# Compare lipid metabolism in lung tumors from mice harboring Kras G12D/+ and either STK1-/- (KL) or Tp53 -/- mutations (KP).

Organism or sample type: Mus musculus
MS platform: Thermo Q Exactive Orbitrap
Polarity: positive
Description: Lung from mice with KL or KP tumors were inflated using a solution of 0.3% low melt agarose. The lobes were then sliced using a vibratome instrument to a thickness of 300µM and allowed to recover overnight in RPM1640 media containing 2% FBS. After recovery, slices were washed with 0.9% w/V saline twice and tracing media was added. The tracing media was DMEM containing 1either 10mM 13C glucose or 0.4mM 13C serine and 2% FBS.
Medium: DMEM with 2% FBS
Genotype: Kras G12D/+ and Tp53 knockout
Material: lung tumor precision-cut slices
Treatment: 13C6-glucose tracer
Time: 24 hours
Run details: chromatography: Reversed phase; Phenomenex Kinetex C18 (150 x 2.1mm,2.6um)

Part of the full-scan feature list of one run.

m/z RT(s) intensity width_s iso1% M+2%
978.847 1016 1.2e6 18 - -
835.794 1016 1.2e6 24 - -
535.508 1016 9.1e5 14 - -
959.745 1016 9.0e5 15 - -
886.733 1016 7.0e5 10 - -
856.739 1016 2.3e6 28 - -
832.765 1016 1.0e6 17 - -
1267.203 1016 7.0e5 13 125 -
647.573 1017 3.3e6 19 47 -
725.693 1017 1.0e6 17 - -
760.644 1018 7.6e5 10 - -
763.655 1018 7.1e5 3 50 -
761.648 1018 6.8e5 6 - -
831.762 1019 3.5e6 19 - -
642.618 1019 1.9e6 19 53 -
879.798 1019 1.1e6 17 - -
858.764 1021 1.3e6 18 - -
928.815 1021 1.2e6 12 - -
601.519 1022 5.4e6 22 - -
1013.911 1022 8.9e5 18 - -
916.807 1022 3.4e6 23 59 -
739.654 1023 1.5e6 13 - -
577.519 1024 4.7e6 22 - -
834.791 1024 2.0e6 25 - -
1451.993 1024 7.3e5 10 94 -
904.796 1024 6.1e6 23 - -
1735.551 1024 6.7e5 10 - -
575.503 1025 4.6e6 24 - -
908.759 1025 7.7e5 29 - -
1037.929 1025 7.5e5 22 - -
937.699 1025 7.1e5 20 - -
878.797 1025 6.6e6 24 - -
602.522 1025 2.2e6 24 - -
857.761 1025 1.9e6 16 - -
1739.504 1026 1.0e6 15 - -
740.658 1026 9.9e5 8 62 -
859.765 1026 6.7e5 12 - -
1731.538 1026 5.0e6 15 130 78
1736.493 1026 3.1e6 18 129 -
576.506 1026 2.0e6 22 - -
889.803 1026 7.9e5 15 40 -
1651.476 1026 7.7e5 8 109 61
1430.011 1027 8.8e5 8 60 -
1447.039 1027 9.8e5 7 86 -
946.843 1027 9.4e5 28 - -
906.802 1028 1.5e6 13 - -
887.788 1028 3.5e6 26 - -
578.522 1029 2.0e6 21 - -
720.656 1029 3.9e6 20 - -
688.602 1029 3.6e6 14 69 16
797.732 1029 1.8e6 26 - -
819.726 1029 1.3e6 17 - -
1012.906 1029 1.0e6 8 - -
736.645 1029 8.9e5 14 42 36
1735.550 1029 6.7e5 3 - -
905.799 1030 3.9e6 23 - -
724.608 1030 9.6e5 19 45 -
889.668 1031 1.3e6 14 - -
838.776 1032 3.3e6 24 36 -
888.795 1032 1.3e6 25 - -
812.655 1032 7.9e5 7 - -
549.487 1032 7.8e5 6 - -
1000.743 1032 6.8e5 4 - -
886.784 1033 5.6e6 28 - -
1008.895 1033 2.1e6 54 - -
995.789 1033 5.5e6 29 47 -
910.736 1033 1.1e6 14 - -
647.503 1033 1.1e6 19 66 -
890.670 1033 8.7e5 11 - -
873.695 1034 4.6e6 15 - -
818.723 1034 2.4e6 17 - -
999.741 1034 7.0e5 27 - -
916.708 1034 6.6e5 7 - -
721.659 1035 7.3e5 19 - -
723.605 1035 1.5e6 20 - -
1009.898 1035 1.4e6 56 - -
937.805 1035 1.4e6 21 - -
909.731 1035 1.4e6 19 - -
841.725 1035 9.4e5 16 - -
907.784 1036 6.8e5 13 - -
876.714 1037 2.0e6 12 28 -
965.699 1037 2.1e6 15 76 -
1025.836 1037 1.4e6 32 - -
891.684 1037 7.8e5 19 - -
573.487 1038 7.5e5 41 - -
980.863 1038 7.0e5 13 - -
950.728 1039 5.8e6 15 41 -
976.823 1039 4.6e6 30 - -
832.739 1039 4.0e6 24 63 21
936.801 1039 1.5e6 19 - -
899.709 1039 2.3e6 17 65 -
980.776 1040 1.0e6 25 - -
974.780 1040 8.2e5 12 - -
1024.833 1040 2.0e6 28 - -
967.704 1040 7.0e5 14 - -
726.618 1040 6.7e5 11 - -
854.760 1041 1.9e6 19 - -
986.792 1041 1.1e6 12 - -
907.757 1041 2.2e6 29 - -
523.472 1041 1.0e6 21 - -
603.535 1041 9.3e5 28 - -
997.792 1042 8.1e5 25 - -
1000.827 1042 2.2e6 24 - -
855.763 1042 1.1e6 17 - -
806.759 1043 4.3e6 18 56 19
906.754 1043 3.7e6 31 - -
956.769 1043 1.5e6 25 62 -
901.780 1043 1.4e6 10 60 -
979.772 1043 1.3e6 31 - -
977.826 1043 1.2e6 27 - -
799.678 1044 2.7e6 14 51 18
945.732 1044 2.0e6 17 - -
840.691 1044 6.6e5 7 - -
927.811 1045 6.1e6 48 - -
1001.835 1045 1.0e6 30 - -
966.823 1046 8.7e5 27 - -
1424.391 1047 2.5e6 13 137 -
890.765 1047 8.8e5 18 - -
998.817 1047 7.0e6 20 73 -
886.813 1047 2.9e6 21 - -
931.763 1047 1.9e6 23 - -
934.822 1047 1.8e6 23 - -
867.781 1047 1.1e6 21 - -
962.901 1048 9.2e5 24 - -
889.762 1048 1.3e6 21 - -
954.811 1048 1.2e6 20 74 -
965.911 1048 7.6e5 26 54 -
903.818 1049 2.8e6 29 33 -
765.670 1049 1.3e6 14 46 -
930.760 1049 5.0e6 29 - -
964.908 1050 1.3e6 25 - -
979.851 1050 7.5e5 14 - -
954.759 1051 5.6e6 20 - -
960.895 1051 2.7e6 26 67 -
969.732 1051 2.1e6 23 - -
987.911 1051 1.9e6 41 - -
946.735 1051 1.2e6 30 - -
929.836 1051 1.0e6 24 - -
933.867 1051 8.9e5 18 - -
768.664 1051 7.4e5 11 - -
979.814 1051 7.3e5 15 - -
887.815 1051 6.7e5 15 - -
963.904 1052 1.9e6 26 - -
985.899 1052 1.3e6 28 - -
935.825 1052 1.2e6 21 51 -
978.810 1053 9.5e5 18 - -
782.723 1053 9.0e5 16 - -
1013.931 1053 6.9e5 21 - -
955.763 1053 1.8e6 20 - -
984.896 1053 1.8e6 32 - -
970.735 1053 1.3e6 20 - -
789.670 1053 6.7e5 10 - -
988.910 1054 1.0e6 26 - -
864.792 1056 1.3e6 16 - -
1647.448 1056 9.3e5 17 99 95
951.816 1056 7.6e6 28 - -
824.770 1056 1.2e6 13 - -
1012.929 1056 1.1e6 22 - -
989.912 1056 8.5e5 21 50 -
935.874 1056 7.8e5 23 71 -
862.786 1057 7.3e6 16 62 -
972.784 1057 9.9e5 15 57 -
856.775 1058 3.8e6 15 67 21
941.699 1058 2.5e6 16 67 -
928.834 1058 1.4e6 24 - -
858.755 1058 9.7e5 24 - -
904.745 1058 9.2e5 21 - -
932.863 1058 1.2e6 21 - -
623.503 1059 7.4e5 16 - -
825.774 1059 6.9e5 16 - -
882.754 1059 3.8e6 15 61 21
932.769 1059 1.4e6 14 53 -
930.790 1060 6.9e6 13 63 22
905.757 1060 3.9e6 15 - -
962.792 1060 1.3e6 17 58 -
688.696 1060 1.3e6 9 43 14
990.823 1060 8.2e5 24 - -
706.707 1061 1.9e6 9 49 16
1204.334 1061 1.3e6 9 72 49
935.746 1061 9.0e5 12 - -
1202.335 1061 1.1e6 11 - -
669.637 1062 4.7e6 13 23 6
849.694 1062 1.8e6 9 65 -
973.725 1062 1.4e6 13 72 33
1203.335 1062 1.3e6 9 - -
673.589 1064 4.2e6 13 48 14
825.694 1064 9.9e5 13 58 -
915.684 1065 7.2e5 15 67 -
921.732 1065 9.1e5 5 65 -
734.571 1072 2.8e6 5 44 11
732.555 1072 1.5e6 5 44 -
703.576 1072 9.4e5 4 39 6
758.571 1072 8.0e5 6 40 -
737.581 1072 7.0e5 4 40 9
760.587 1072 6.7e5 5 37 18
813.686 1072 1.4e6 6 56 -
815.702 1072 1.1e6 6 57 16
706.539 1072 8.5e5 5 40 12
788.545 1079 2.5e6 16 46 -
834.527 1079 1.7e6 18 47 -
836.545 1080 2.9e6 16 52 24
840.576 1080 7.0e5 17 50 -
784.514 1080 9.2e5 17 44 -
810.528 1081 6.7e5 18 51 -
762.529 1081 1.4e6 17 42 10
734.572 1110 7.3e5 2 49 11
